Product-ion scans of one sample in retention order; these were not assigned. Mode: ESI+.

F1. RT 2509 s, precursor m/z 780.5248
mz,intensity
184.0226,8
201.1990,6
209.0230,6
365.3635,9
440.1371,9
495.2941,3
497.7964,5
562.3781,7
600.3762,4
606.3900,4
621.5685,14
639.6184,100
660.6847,8
664.5431,12
692.7219,10
696.1444,8
717.7609,7
719.5568,24
720.2389,19
721.4288,34
736.2168,17
737.6987,35
744.4968,5
749.8295,15
751.6675,16
754.3625,5
762.5295,30
763.4677,40

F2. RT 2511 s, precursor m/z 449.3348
mz,intensity
111.1519,6
125.1603,8
146.9709,5
168.1446,8
179.0244,5
210.9910,10
212.1801,5
251.1527,7
277.3065,10
285.1389,10
290.2176,4
291.1634,6
295.3462,20
308.3206,13
315.2506,7
321.3580,15
330.2863,6
330.9135,5
336.3243,4
361.2910,11
365.3151,12
368.1645,11
376.2167,5
389.1733,10
390.2209,5
391.3310,27
393.0733,42
403.3170,9
404.3553,19
405.0344,6
407.2780,5
413.2933,6
431.3109,100
432.2488,12
432.9661,6
441.1226,10

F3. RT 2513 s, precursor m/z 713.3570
mz,intensity
163.0980,21
261.3261,23
263.2583,11
343.1817,10
361.2703,32
428.3600,17
445.1044,13
457.2696,28
474.5559,12
484.4422,18
485.3889,13
495.3023,20
507.5431,10
527.9043,11
532.4957,36
553.4410,14
570.5541,12
572.7440,11
589.6573,32
591.6169,15
593.0731,23
593.6968,35
604.2915,16
614.7273,76
615.5797,100
628.6394,36
634.5046,11
650.3263,52
653.4629,15
657.8821,19
676.7129,11
679.3607,20
682.4756,18
686.3801,12
695.0695,42
696.2097,64

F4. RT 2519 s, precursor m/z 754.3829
mz,intensity
184.0663,21
227.0925,6
228.1839,7
314.3707,5
364.2284,4
392.2601,10
479.4458,5
487.2964,4
497.6638,5
523.7632,5
569.5373,6
570.7324,11
572.0775,5
597.3036,5
613.5778,14
619.6270,5
633.7847,9
651.5120,4
652.5337,5
655.6348,100
656.6564,58
660.0017,8
667.3497,6
669.1050,7
691.5146,7
694.3762,5
695.5424,40
708.5188,6
709.3348,10
719.4714,5
724.7800,9
735.9052,10
736.6731,28
737.5339,15
739.4597,5
746.1410,5

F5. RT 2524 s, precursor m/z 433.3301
mz,intensity
85.0687,15
99.0476,13
127.0323,44
141.0512,55
148.9503,11
208.9344,5
210.9597,6
275.0710,100
289.0887,90
293.1214,16
307.1765,21
318.9701,5
320.8401,67
321.8563,6
322.8846,44
415.3650,3
416.2068,6

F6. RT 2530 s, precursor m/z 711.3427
mz,intensity
264.2195,3
337.1755,3
530.4453,3
590.5815,2
591.5654,2
612.5334,4
613.5663,5
622.3385,2
626.2922,4
652.8606,3
692.6909,3
694.2092,100

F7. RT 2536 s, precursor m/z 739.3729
mz,intensity
299.7583,12
314.0814,17
333.3282,17
375.4558,17
378.4181,26
400.2959,14
416.6792,16
418.5112,26
432.9431,13
449.3479,16
451.4124,18
465.3477,20
534.8669,26
541.3921,13
549.4127,13
573.9310,18
585.8458,18
590.5734,13
594.5540,13
598.8541,27
639.3026,14
640.6382,32
641.5932,100
642.7035,22
645.4602,25
651.4364,32
654.4780,22
680.4713,13
692.6631,18
694.2866,67
703.5127,19
720.4948,13
721.6328,89
722.9542,23
724.7034,23
730.5710,19

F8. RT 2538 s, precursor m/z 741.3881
mz,intensity
183.9312,20
237.2353,14
307.0621,15
336.2999,12
397.1558,30
437.2379,29
441.1943,14
459.6552,11
462.2084,16
485.2444,25
523.5014,10
556.4359,16
559.4066,20
563.4427,10
575.4330,10
599.5640,20
622.0002,16
631.1528,18
642.8832,53
643.5712,100
644.8052,18
650.8285,31
654.8385,21
656.2209,12
665.1091,30
678.3699,96
680.7833,13
682.6047,11
683.5503,13
695.5751,13
696.5167,26
697.4694,21
700.7163,13
711.5062,12
722.5632,78
723.5085,29

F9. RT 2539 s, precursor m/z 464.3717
mz,intensity
171.1648,7
278.6943,2
289.0344,2
311.1497,2
323.1535,2
325.0932,2
333.8213,3
373.4026,2
374.4402,2
377.2745,5
379.1336,3
382.4200,2
383.1711,2
390.1175,2
404.2337,11
405.4818,9
419.2773,100
435.3798,5
446.3377,20
447.3439,14

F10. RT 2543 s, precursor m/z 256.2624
mz,intensity
85.0842,2
95.0148,2
100.1094,2
102.0745,2
109.0749,1
116.0109,2
124.1563,2
136.0659,1
142.1352,3
149.1571,3
151.9862,3
155.0247,3
168.1193,7
172.2045,6
179.1110,2
180.1082,2
194.1086,1
194.9961,1
198.0092,2
200.1512,2
210.1103,7
212.1208,3
214.2291,1
220.2030,13
224.1728,5
237.2682,4
238.2787,28
239.2109,12
242.7825,1
256.2604,100

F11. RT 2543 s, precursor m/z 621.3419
mz,intensity
149.0356,1
161.0954,2
173.0358,1
215.1421,1
223.0513,1
225.0668,13
227.2002,1
229.0980,9
233.1091,1
239.0823,12
271.2049,1
275.0590,1
279.1133,1
281.1292,3
285.1605,2
295.1448,1
335.1765,1
337.1918,7
351.2076,1
377.0911,1
415.1784,24
433.1521,3
453.1205,1
509.1836,1
565.2863,2
621.3469,100

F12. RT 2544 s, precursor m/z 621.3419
mz,intensity
161.0794,2
173.0068,2
224.9839,9
229.0456,5
239.0059,12
281.0771,4
295.0588,2
337.1542,13
351.1548,3
415.1612,72
433.1701,3
509.2029,3
565.2994,20
621.3453,100

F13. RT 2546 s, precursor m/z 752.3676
mz,intensity
184.1562,12
269.1408,10
359.3225,16
391.3884,5
392.2571,8
497.0164,6
515.5616,11
563.6902,6
567.6444,6
580.3837,6
590.4946,7
608.5189,8
611.5936,34
631.6733,18
637.2946,5
646.4258,6
652.5060,16
653.6400,100
654.6127,52
660.0542,7
665.3698,13
667.4808,10
689.8594,10
691.6053,5
692.5404,13
693.6422,14
696.4871,33
707.8973,18
708.5675,7
709.5212,10
716.1637,6
717.7858,5
733.0325,9
733.9730,15
734.6047,25
735.5543,16

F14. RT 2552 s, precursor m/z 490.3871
mz,intensity
161.0060,2
222.0120,3
235.0992,6
295.2381,4
307.3698,4
321.3092,2
342.2405,3
351.4191,5
387.2441,2
394.3801,2
403.2407,2
405.0119,10
406.2698,6
407.3725,5
416.2394,2
427.1667,5
429.8084,6
430.5172,5
434.4371,6
444.3955,4
445.3127,100
448.4496,4
455.3819,3
458.1955,4
471.3360,2
472.3046,34
473.3474,34
474.1719,4
474.9475,2
481.3118,5
490.3934,61

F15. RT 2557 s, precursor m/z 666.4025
mz,intensity
215.1420,3
223.0518,4
227.2003,9
228.2024,3
271.2043,8
279.1138,10
281.2806,2
335.1755,10
433.1536,7
453.1214,8
509.1844,43
565.2461,14
621.3092,100

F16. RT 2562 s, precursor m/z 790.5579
mz,intensity
184.0642,5
273.1857,2
360.3878,6
369.1719,6
385.2818,3
400.4088,2
406.3232,22
435.2577,6
465.3459,31
479.2255,3
485.2548,7
486.0776,4
487.5193,5
549.4227,5
591.4777,3
596.5226,6
604.4170,7
605.6144,100
635.3889,3
649.5680,84
665.0885,5
666.8966,8
667.6691,11
683.0901,4
685.7352,2
689.3225,5
692.6313,7
705.6180,4
730.6908,6
747.5625,47
770.6868,3
772.4246,37
773.6006,20

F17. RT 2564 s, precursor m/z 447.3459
mz,intensity
83.0894,2
85.1211,13
99.1308,5
141.0917,43
149.0514,3
167.0511,7
282.8775,2
288.1719,6
289.1830,40
303.2273,3
307.2400,100
321.2292,2
429.3307,3
430.4071,9
431.1942,3

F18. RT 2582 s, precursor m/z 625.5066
mz,intensity
131.0719,10
146.0576,8
154.1425,8
155.0429,12
159.1211,10
169.0497,17
171.1232,9
174.0858,9
181.0916,13
182.0705,10
187.0802,16
189.1518,9
198.1303,11
199.9678,14
202.0220,10
209.0781,10
212.1841,15
224.1798,10
225.0649,10
239.1585,16
240.2043,8
253.1718,11
254.1396,10
265.0662,9
269.2289,8
293.2715,19
294.2160,14
313.2111,54
314.2151,100
315.2477,30
339.2993,20
341.2306,20
367.3398,9
368.3351,29
369.3387,23
551.3992,10

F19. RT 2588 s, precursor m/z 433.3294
mz,intensity
98.9840,100
149.0228,35
208.9522,11
210.9494,17

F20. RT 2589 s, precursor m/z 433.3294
mz,intensity
99.1359,5
127.1690,32
141.1450,38
149.0234,21
208.8884,10
210.9714,7
275.0952,90
288.1203,4
289.1154,64
293.1835,8
307.1583,15
318.9176,12
319.8877,2
320.8894,100
321.8741,15
322.8609,69
323.8414,10
350.3699,3
397.3325,2
415.3533,19
416.3325,7

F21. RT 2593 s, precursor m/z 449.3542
mz,intensity
83.1173,3
86.0755,12
87.0597,3
99.0783,12
141.0281,52
142.0686,47
143.0632,13
149.0154,9
150.0531,5
150.9971,5
245.2493,3
276.1562,4
289.2027,13
290.1459,49
291.0726,42
295.2891,3
307.1710,18
308.1694,80
309.1427,100
310.1999,3
347.2171,4
353.3577,3
361.3154,3
375.3069,8
377.4190,3
389.0634,8
391.3967,3
393.0487,18
395.2155,5
404.3238,6
405.3485,3
414.2828,8
421.3160,2
431.3366,39
432.3409,13
433.1021,6

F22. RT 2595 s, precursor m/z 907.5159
mz,intensity
203.0524,3
265.0071,4
283.0182,100
284.0216,29
285.0225,18
623.5005,3
624.5042,4
625.5081,13
645.4819,3
646.4865,5
647.4899,17
665.5008,2

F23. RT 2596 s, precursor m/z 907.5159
mz,intensity
282.9732,23
283.9826,5
285.0956,2
623.5458,2
624.6147,5
625.5391,9
645.5031,22
646.5463,54
647.5120,100
664.6140,2
665.5363,4

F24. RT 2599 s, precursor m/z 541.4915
mz,intensity
201.0685,25
238.1315,5
249.0175,5
254.9755,5
283.1557,13
284.0814,8
285.0015,6
299.2660,10
306.2670,9
309.9743,7
369.0623,7
387.2680,5
409.3615,11
411.2751,21
419.1076,6
437.7720,16
438.4575,6
447.3306,6
455.0399,5
459.0609,13
476.3690,5
478.3483,10
480.4695,6
481.1631,15
482.5723,18
483.2600,16
485.4371,6
495.3220,17
496.4916,41
505.5819,10
508.1488,18
514.1878,7
522.5446,13
523.4675,97
524.3864,100
525.0953,7

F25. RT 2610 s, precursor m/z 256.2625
mz,intensity
116.0992,10
160.0548,46
170.1413,21
172.1272,17
178.1732,25
200.1685,8
221.1579,43
238.2084,100
239.2042,20

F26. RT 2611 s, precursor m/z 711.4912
mz,intensity
155.0135,6
262.2579,32
263.2123,53
264.2895,16
265.2144,10
285.2651,5
337.1858,6
355.2971,10
443.4458,5
467.2545,13
491.0673,4
517.4370,7
526.6299,8
528.3268,17
529.5582,59
530.6143,100
531.5688,51
532.5769,27
533.5367,6
547.6010,17
548.5561,53
549.6202,10
551.2009,4
565.4984,4
575.5457,4
576.7085,4
591.7275,16
608.6949,5
613.5830,16
626.3295,6
651.1357,5
652.1007,15
653.5333,7
674.6165,4
693.1387,24
694.2268,8

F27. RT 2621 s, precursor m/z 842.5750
mz,intensity
106.8466,6
111.0876,4
183.0711,6
184.0727,100
194.1256,4
207.9967,6
218.0184,11
259.2185,4
301.1309,5
464.4613,5
506.3739,5
510.1939,5
570.9881,4
583.6055,6
595.1373,5
637.5842,5
648.5966,4
688.9882,5

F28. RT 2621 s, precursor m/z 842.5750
mz,intensity
184.1056,9
208.0790,3
217.9029,5
218.9881,4
438.5059,2
459.4930,4
463.3515,5
485.3753,3
486.2085,4
506.5082,10
510.1206,4
524.4101,14
525.0464,2
550.4164,7
585.4728,3
622.4583,100
636.3023,6
651.2826,3
656.2469,2
657.6522,30
662.4672,19
663.4519,3
701.7589,3
744.6277,7
755.7014,19
757.8015,7
768.6104,2
779.8662,2
780.6873,3
782.5037,4
783.4868,3
800.5474,4
806.6360,10
810.4515,2
812.4465,2
824.6978,59

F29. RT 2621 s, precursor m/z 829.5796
mz,intensity
103.1299,3
184.0727,100
185.0768,13
208.0733,3
219.1735,93
228.7606,4
233.7610,3
264.2395,4
408.0534,3
458.1772,3
534.9266,3
688.5007,7
780.2368,3
813.3801,3

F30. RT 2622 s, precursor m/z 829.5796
mz,intensity
183.9591,26
203.1694,5
219.0951,100
223.9657,3
242.0657,3
389.1718,5
437.1307,2
448.2029,9
527.5288,2
600.1252,2
601.3085,5
620.3214,3
644.5129,7
657.5540,2
673.5726,4
688.5651,15
709.7296,3
728.1473,3
731.6416,5
742.5880,12
743.2892,4
749.6604,14
750.2640,4
755.6465,3
767.3280,3
769.2592,7
770.4761,9
773.4702,2
784.5647,5
786.4783,24
811.5221,9

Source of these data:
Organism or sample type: Mus musculus
Acquired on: LTQ Orbitrap Velos
Sample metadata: extract: MPLEx chloroform/methanol, lipid phase; treatment: wild-type West Nile virus; strain: C57BL/6J; method: LC-MS/MS lipidomics, positive mode, C18 150 mm; time: 4 days; material: brain cortex
Data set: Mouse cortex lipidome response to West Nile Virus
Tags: omics, lipidomics, WNV
